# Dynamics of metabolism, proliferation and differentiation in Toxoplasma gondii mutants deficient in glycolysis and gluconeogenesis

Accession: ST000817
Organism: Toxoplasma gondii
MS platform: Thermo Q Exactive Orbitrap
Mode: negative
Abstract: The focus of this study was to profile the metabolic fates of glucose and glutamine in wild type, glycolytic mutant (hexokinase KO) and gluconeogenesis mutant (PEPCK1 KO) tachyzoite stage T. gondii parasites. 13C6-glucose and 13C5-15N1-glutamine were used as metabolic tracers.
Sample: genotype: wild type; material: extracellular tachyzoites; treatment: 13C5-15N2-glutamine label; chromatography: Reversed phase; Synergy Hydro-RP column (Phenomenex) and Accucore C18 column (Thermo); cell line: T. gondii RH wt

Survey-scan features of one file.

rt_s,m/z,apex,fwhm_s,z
1015,199.061,3.4e4,3,-
1015,305.176,1.3e5,6,-
1015,152.034,4.5e4,1,-
1015,966.003,3.8e4,1,-
1015,534.358,3.8e4,9,-
1016,742.979,5.4e4,5,-
1016,433.162,3.7e4,5,-
1016,494.242,1.2e5,12,-
1016,297.186,7.0e4,4,-
1016,369.240,4.9e4,2,-
1016,110.035,3.6e4,7,-
1016,168.029,3.5e4,5,-
1017,294.183,1.5e5,12,-
1017,259.772,4.5e4,2,-
1017,352.211,4.4e4,3,-
1017,562.230,4.2e4,2,-
1017,261.770,3.6e4,2,-
1017,320.200,1.0e5,6,-
1017,253.127,4.5e4,5,-
1017,246.848,4.0e4,3,-
1017,541.334,6.9e4,16,-
1017,523.129,3.7e4,3,-
1018,328.184,7.0e4,25,-
1018,878.593,6.0e4,8,-
1018,244.985,4.6e4,6,-
1018,152.883,4.3e4,3,-
1018,181.071,3.9e4,7,-
1018,322.197,3.6e4,3,-
1018,167.034,3.6e4,9,-
1018,362.237,2.9e5,19,1
1018,504.272,1.9e5,13,1
1018,543.282,9.1e4,13,1
1018,530.303,5.0e4,5,-
1018,496.239,4.5e4,6,-
1018,107.955,4.2e4,2,-
1018,552.202,3.7e4,2,-
1018,194.837,3.6e4,3,-
1018,495.247,4.9e4,11,-
1018,626.557,4.9e4,5,-
1018,410.162,4.6e4,12,-
